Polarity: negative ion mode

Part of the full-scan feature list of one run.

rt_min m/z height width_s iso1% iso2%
1.90 152.992 1.2e2 4 - -
1.90 732.019 6.3e1 4 - -
1.92 645.186 3.9e2 9 40 -
1.94 763.207 8.5e2 4 - -
1.94 515.155 2.9e2 4 - -
1.94 134.045 2.5e2 4 - -
1.94 661.062 8.2e1 8 - -
1.94 260.022 4.1e1 4 - -
1.96 483.112 7.1e1 13 - -
1.96 670.046 4.6e1 12 - -
1.97 647.198 5.1e2 4 25 -
1.97 1007.262 5.8e1 7 - -
2.01 685.175 4.1e2 5 35 -
2.02 568.077 1.4e3 4 25 20
2.06 645.181 6.6e2 4 - -
2.07 1323.393 9.2e1 5 63 -
2.07 248.937 3.5e1 32 - -
2.11 777.220 1.9e2 4 - -
2.14 340.121 2.4e2 3 - -
2.24 643.111 1.6e3 4 26 21
2.24 699.031 2.6e2 4 27 61
2.24 777.222 1.2e2 3 - -
2.24 768.988 4.8e1 7 - -
2.26 770.995 5.6e1 6 - -
2.26 306.074 5.1e1 5 - -
2.28 536.105 1.8e3 4 - -
2.28 592.025 2.2e2 4 - -
2.33 122.968 1.1e2 5 - -
2.33 164.893 4.4e1 62 - -
2.36 224.052 5.1e2 5 - -
2.36 279.976 9.0e1 3 - -
2.41 535.072 9.1e1 6 - -
2.41 546.042 3.2e1 4 - -
2.47 309.115 4.3e2 5 - -
2.48 474.173 1.2e2 3 - -
2.48 158.893 3.8e1 31 - -
2.52 341.081 3.5e2 4 - -
2.57 477.023 1.0e2 7 - -
2.58 160.891 5.1e1 44 - -
2.60 156.065 7.7e1 3 - -
2.62 315.068 4.1e2 3 - -
2.62 662.141 5.9e1 10 - -
2.62 340.931 4.8e1 5 - -
2.62 665.076 3.3e1 7 - -
2.69 727.185 3.2e2 6 - -
2.69 555.168 1.7e2 11 - -
2.70 138.052 3.0e2 4 - -
2.72 121.028 8.5e1 5 - -
2.72 137.021 5.3e1 4 - -
2.72 209.008 3.9e1 4 - -
2.74 306.076 1.5e2 4 - -
2.75 161.893 3.9e1 34 - -
2.75 158.891 3.6e1 46 - -
2.81 300.992 3.2e1 4 - -
2.84 675.082 8.4e2 4 27 22
2.84 731.999 4.2e1 4 - -
2.84 802.970 3.4e1 5 - -
2.86 732.993 1.1e2 5 - -
2.86 728.000 5.0e1 8 - -
2.87 643.108 4.1e1 15 - -
2.89 468.124 1.2e2 4 - -
2.89 1031.200 9.5e1 6 - -
2.91 727.186 1.5e3 3 29 10
2.91 569.185 2.0e2 7 - -
2.91 161.890 3.3e1 7 - -
2.92 612.132 4.0e1 20 - -
2.94 247.936 3.2e1 8 - -
2.98 676.083 4.4e1 7 - -
2.99 1044.205 6.3e2 4 50 30
2.99 405.137 5.0e1 4 - -
3.03 306.071 3.1e2 7 12 8
3.03 1030.192 8.4e1 5 - -
3.04 468.127 8.6e1 3 - -
3.09 449.010 3.1e2 4 - -
3.09 445.011 2.4e2 3 - -
3.11 324.136 4.3e2 3 - -
3.11 450.012 1.8e2 4 - -
3.13 323.130 5.4e2 6 - -
3.16 286.062 6.0e2 4 - -
3.16 625.041 2.5e2 3 - -
3.16 699.004 1.5e2 5 - -
3.16 153.016 1.5e2 3 - -
3.16 384.979 9.6e1 5 - -
3.18 137.021 1.7e2 3 - -
3.20 1044.211 1.3e2 6 47 32
3.23 986.143 5.9e1 12 - -
3.26 551.170 4.8e2 3 - -
3.26 399.095 3.7e2 4 - -
3.26 713.221 1.3e2 5 - -
3.26 766.128 4.5e1 5 - -
3.28 882.146 7.3e1 5 - -
3.30 548.002 1.0e2 5 - -
3.33 984.149 8.3e2 4 51 32
3.33 707.054 3.3e2 5 36 27
3.33 611.138 8.7e1 20 - -
3.33 762.970 6.3e1 5 - -
3.33 764.966 4.2e1 7 - -
3.35 492.094 2.8e3 3 28 -
3.37 448.055 1.4e3 5 - -
3.37 573.929 4.3e1 6 - -
3.38 998.165 2.5e3 5 40 16
3.38 449.048 9.8e2 3 - -
3.38 537.193 3.2e2 3 30 -
3.38 607.164 6.2e1 10 34 -
3.40 385.109 6.9e2 3 - -
3.40 451.044 7.2e1 5 - -
3.40 883.161 3.9e1 4 - -
3.42 401.120 3.3e1 9 - -
3.47 896.169 1.1e2 9 - -
3.49 158.892 3.4e1 38 - -
3.50 385.109 1.6e2 4 - -
3.50 135.044 5.7e1 5 - -
3.54 755.198 7.0e2 4 38 -
3.55 940.117 9.0e1 3 - -
3.55 1071.513 4.6e1 5 - -
3.57 938.115 2.0e2 8 - -
3.57 611.141 9.0e1 39 40 23
3.59 1133.293 1.3e2 5 - -
3.59 902.260 4.6e1 5 - -
3.62 159.894 4.7e1 8 - -
3.64 630.113 9.3e1 3 - -
3.64 628.104 6.1e1 6 - -
3.66 247.058 2.0e2 4 - -
3.67 952.123 4.5e2 4 51 30
3.67 1044.219 7.2e1 5 - -
3.67 1045.209 3.8e1 7 - -
3.67 164.891 3.3e1 20 - -
3.69 385.110 2.3e2 7 - -
3.71 1133.296 6.1e2 3 48 -
3.71 1153.273 4.7e1 11 - -
3.71 836.119 3.4e1 7 - -
3.72 739.202 3.2e4 4 41 6
3.72 883.096 3.5e2 7 - -
3.72 838.143 3.0e2 4 - -
3.72 842.133 2.0e2 6 - -
3.72 861.091 9.5e1 4 - -
3.74 938.104 3.6e2 6 - -
3.76 583.196 1.3e2 5 - -
3.77 1062.225 1.1e2 9 - -
3.77 675.073 3.7e1 7 - -
3.79 769.214 5.9e2 4 35 -
3.79 771.227 5.8e2 3 - -
3.79 551.171 4.9e2 4 35 -
3.79 528.002 3.7e2 4 - -
3.79 871.152 3.4e2 3 - -
3.79 325.089 3.4e2 4 - -
3.79 811.292 2.0e2 4 - -
3.79 857.295 1.4e2 4 - -
3.79 427.102 1.2e2 3 - -
3.79 984.147 1.1e2 16 - -
3.79 487.038 6.4e1 4 - -
3.81 386.112 1.7e3 4 28 -
3.81 223.055 8.1e2 5 - -
3.81 247.058 4.4e2 3 - -
3.81 529.000 4.0e2 5 - -
3.81 206.055 3.6e2 4 - -
3.81 265.069 2.8e2 5 - -
3.81 813.304 1.2e2 7 - -
3.81 999.155 6.2e1 8 - -
3.81 1250.262 5.8e1 3 51 -
3.81 401.115 5.6e1 4 - -
3.81 485.036 5.4e1 4 - -
3.81 1026.008 3.4e1 6 - -
3.83 952.122 5.8e2 4 43 -
3.83 445.107 7.9e1 6 - -
3.84 231.066 4.9e2 4 - -
3.84 593.145 4.0e2 3 - -
3.86 375.127 1.8e2 4 - -
3.88 1000.142 5.0e1 8 - -
3.89 873.156 2.2e3 5 40 35
3.89 493.056 5.8e2 4 - -
3.89 509.051 4.9e2 5 23 -
3.89 861.162 3.3e2 4 - -
3.89 879.166 1.3e2 8 - -
3.89 937.107 7.0e1 7 - -
3.91 478.056 2.2e3 4 - -
3.93 385.106 1.6e3 7 - -
3.93 769.214 1.8e2 7 30 -
3.93 985.139 5.6e1 9 - -
3.93 919.097 5.3e1 4 - -
3.93 890.156 4.1e1 6 - -
3.95 205.046 6.0e2 3 - -
3.95 325.091 1.1e2 4 - -
3.95 306.075 5.6e1 5 - -
3.95 1251.254 3.2e1 13 - -
3.96 681.233 9.8e2 3 - -
3.96 519.183 7.0e2 3 29 -
3.96 727.236 1.1e2 3 - -
3.96 723.169 6.4e1 17 - -
3.96 882.150 4.7e1 11 - -
3.96 739.028 4.5e1 10 - -
3.98 431.187 9.7e2 4 - -
3.98 667.179 2.8e2 5 - -
3.98 1030.136 9.9e1 6 - -
3.98 827.289 4.9e1 3 - -
4.00 389.119 5.7e2 4 27 -
4.00 998.165 2.7e2 7 - -
4.00 797.313 2.5e2 4 - -
4.00 193.050 1.1e2 6 - -
4.00 813.308 1.0e2 4 - -
4.00 673.060 3.4e1 7 - -
4.01 1000.168 1.0e2 7 - -
4.01 879.322 8.9e1 6 64 -
4.01 975.357 7.7e1 6 - -
4.01 811.304 4.8e1 8 - -
4.03 836.115 9.3e1 6 - -
4.03 161.891 3.8e1 54 - -
4.05 682.229 5.3e1 3 - -
4.08 755.196 5.2e2 6 29 15
4.12 172.095 3.4e2 4 - -
4.12 1343.326 1.6e2 6 34 -
4.13 130.084 3.4e2 3 - -
4.13 850.128 3.3e2 3 49 -
4.13 369.079 3.3e2 6 - -
4.13 826.242 1.9e2 4 - -
4.13 1359.333 1.7e2 4 - -
4.13 272.006 1.2e2 4 - -
4.13 1094.191 7.0e1 5 - -
4.13 959.357 6.0e1 4 - -
4.13 1397.252 5.0e1 5 83 -
4.15 648.159 1.6e2 6 60 -
4.15 1204.231 6.1e1 14 - -
4.15 624.203 5.2e1 9 - -
4.15 667.176 4.6e1 4 - -
4.17 513.206 4.0e2 3 - -
4.17 209.042 3.1e2 3 - -
4.17 769.199 2.2e2 5 39 -
4.17 133.013 1.6e2 5 - -
4.18 122.968 1.4e2 7 - -
4.18 1250.275 7.1e1 11 - -
4.18 747.246 3.4e1 7 - -
4.18 158.889 3.1e1 13 - -
4.20 676.105 7.9e2 5 35 20
4.20 660.074 9.3e1 6 - -
4.20 675.090 9.0e1 5 - -
4.22 662.200 2.2e2 6 - -
4.22 389.120 1.8e2 6 - -
4.23 755.189 3.5e2 3 - -
4.23 235.116 1.7e2 4 - -
4.23 337.041 1.3e2 4 - -
4.23 448.993 1.3e2 3 - -
4.23 873.303 7.9e1 9 - -
4.23 757.192 6.0e1 7 - -
4.23 954.133 5.3e1 12 - -
4.23 938.100 4.9e1 15 92 -
4.25 593.143 1.2e4 4 18 -
4.25 723.172 4.2e3 4 32 12
4.25 607.159 4.1e2 6 38 -
4.25 563.172 3.3e2 5 39 -
4.25 739.038 1.6e2 6 - -
4.25 596.154 1.6e2 3 - -
4.25 722.162 1.3e2 4 - -
4.25 779.094 1.1e2 5 46 63
4.25 799.086 1.1e2 3 - -
4.25 443.130 1.0e2 4 - -
4.25 848.052 8.6e1 4 - -
4.25 756.180 6.4e1 7 - -
4.25 1190.211 6.3e1 6 - -
4.25 1191.195 4.8e1 6 49 -
4.29 581.180 1.7e2 3 - -
4.30 769.226 5.7e1 8 - -
4.30 1205.225 5.0e1 4 55 -
4.32 755.199 1.1e2 7 44 -
4.32 953.139 5.7e1 14 - -
4.32 777.246 5.2e1 13 - -
4.34 952.122 1.8e2 4 - -
4.34 943.342 9.5e1 4 - -
4.34 753.230 8.5e1 5 - -
4.34 164.893 4.7e1 55 - -
4.34 159.892 4.5e1 10 - -
4.34 161.894 3.5e1 6 - -
4.35 427.100 2.8e2 4 - -
4.35 763.415 1.6e2 3 - -
4.35 431.187 8.1e1 8 - -
4.35 740.202 6.8e1 8 - -
4.37 607.168 6.9e1 7 - -
4.37 690.155 6.4e1 7 - -
4.37 829.301 3.8e1 5 - -
4.37 985.097 3.7e1 5 - -
4.39 984.109 7.7e1 9 - -
4.40 521.198 1.8e2 4 - -
4.44 797.317 6.2e2 3 44 14
4.44 813.310 3.5e2 3 - -
4.46 1126.168 7.3e1 5 - -
4.46 769.219 4.0e1 5 - -
4.47 1204.221 8.1e1 17 - -
4.49 784.152 5.3e2 3 - -
4.51 477.058 9.1e2 3 - -
4.51 431.187 8.4e2 3 - -
4.52 709.158 1.1e3 3 - -
4.52 593.145 4.5e2 6 - -
4.52 982.168 2.5e2 4 - -
4.52 739.204 2.2e2 4 - -
4.52 487.108 9.9e1 4 - -
4.52 581.182 8.9e1 6 - -
4.52 998.161 8.1e1 5 - -
4.52 159.892 4.2e1 23 - -
4.54 850.129 6.3e1 5 53 -
4.56 1205.230 4.8e1 9 68 -
4.56 811.295 3.6e1 9 - -
4.57 1048.169 3.8e1 11 - -
4.59 577.151 1.9e4 3 21 -
4.59 679.078 5.1e2 4 - -
4.59 723.046 4.2e2 3 30 -
4.59 725.065 3.9e2 4 - -
4.59 721.041 3.4e2 4 71 -
4.59 720.044 2.8e2 4 - -
4.59 681.075 2.6e2 4 - -
4.59 837.110 4.3e1 7 77 -
4.61 959.370 1.1e2 4 - -
4.64 991.230 1.9e2 9 - -
4.64 993.228 5.1e1 6 - -
4.66 973.220 1.7e2 9 50 -
4.66 717.268 1.5e2 10 - -
4.66 929.229 5.2e1 10 - -
4.68 419.128 1.7e2 8 - -
4.68 974.211 1.1e2 8 - -
4.68 947.237 7.1e1 10 59 -
4.69 677.128 4.0e3 4 37 11
4.69 561.119 8.9e2 4 - -
4.69 445.110 4.4e2 3 - -
4.69 733.047 2.7e2 4 - -
4.69 676.121 1.9e2 3 - -
4.69 731.048 1.5e2 3 45 -
4.69 730.043 1.4e2 4 - -
4.69 803.012 1.2e2 3 - -
4.69 735.048 1.2e2 6 31 -
4.69 802.013 1.2e2 3 - -
4.69 371.024 1.1e2 5 - -
4.69 807.012 7.2e1 7 - -
4.69 306.075 5.9e1 3 - -
4.69 662.098 5.5e1 7 - -
4.69 834.029 3.9e1 6 - -
4.71 709.150 8.9e2 8 37 12
4.71 593.146 3.1e2 6 36 -
4.76 533.162 3.2e2 5 32 -
4.76 855.322 8.8e1 6 - -
4.76 591.066 3.2e1 7 - -
4.78 389.120 8.3e2 5 - -
4.78 923.283 3.4e1 10 - -
4.80 611.132 3.6e1 9 - -
4.81 649.171 6.1e2 7 36 8
4.85 505.131 3.8e2 9 32 -
4.85 982.170 2.2e2 5 - -
4.85 208.036 1.9e2 8 25 -
4.85 193.047 1.5e2 5 - -
4.85 195.064 5.4e1 6 - -
4.86 677.131 5.6e3 4 33 -
4.86 679.144 2.4e3 5 35 -
4.86 807.027 9.1e2 7 34 40
4.86 733.061 9.1e2 9 37 -
4.86 224.064 8.5e2 9 - -
4.86 427.100 8.4e2 4 22 -
4.86 805.024 8.0e2 5 70 -
4.86 340.075 7.8e2 3 - -
4.86 223.523 6.4e2 3 - -
4.86 804.026 6.1e2 5 - -
4.86 133.011 6.0e2 5 - -
4.86 164.043 5.8e2 6 - -
4.86 517.132 5.4e2 4 29 -
4.86 801.025 4.6e2 5 61 102
4.86 1075.139 4.3e2 5 50 47
4.86 208.034 4.2e2 8 11 -
4.86 309.101 4.0e2 4 - -
4.86 728.062 3.1e2 8 49 86
4.86 1073.132 3.1e2 4 61 -
4.86 222.051 2.8e2 5 - -
4.86 445.112 2.7e2 5 - -
4.86 561.118 2.6e2 5 - -
4.86 401.124 2.5e2 8 - -
4.86 338.064 1.9e2 5 - -
4.86 149.022 1.8e2 6 - -
4.86 695.138 1.7e2 6 - -
4.86 484.960 1.5e2 8 - -
4.86 163.038 1.4e2 5 - -
4.86 439.999 1.4e2 4 - -
4.86 207.028 1.4e2 11 - -
4.86 893.073 1.3e2 5 - -
4.86 793.011 1.2e2 4 - -
4.86 165.051 1.1e2 5 - -
4.86 600.968 1.1e2 6 - -
4.86 892.067 9.3e1 7 - -
4.86 895.075 9.2e1 5 - -
4.86 480.954 9.2e1 6 - -
4.86 787.024 8.8e1 5 - -
4.86 562.128 8.5e1 5 - -
4.86 209.043 7.6e1 6 - -
4.86 226.068 6.8e1 5 - -
4.86 1072.134 6.8e1 4 - -
4.86 1066.133 6.6e1 7 - -
4.86 357.131 5.6e1 6 - -
4.86 166.061 5.5e1 6 - -
4.86 1467.128 4.8e1 5 - -
4.86 147.046 4.6e1 5 - -
4.86 1068.141 4.3e1 11 - -
4.86 689.004 3.7e1 6 - -
4.86 194.054 3.3e1 7 - -
4.88 732.058 1.1e3 9 - -
4.88 737.063 8.0e2 9 40 -
4.88 807.302 2.3e2 3 - -
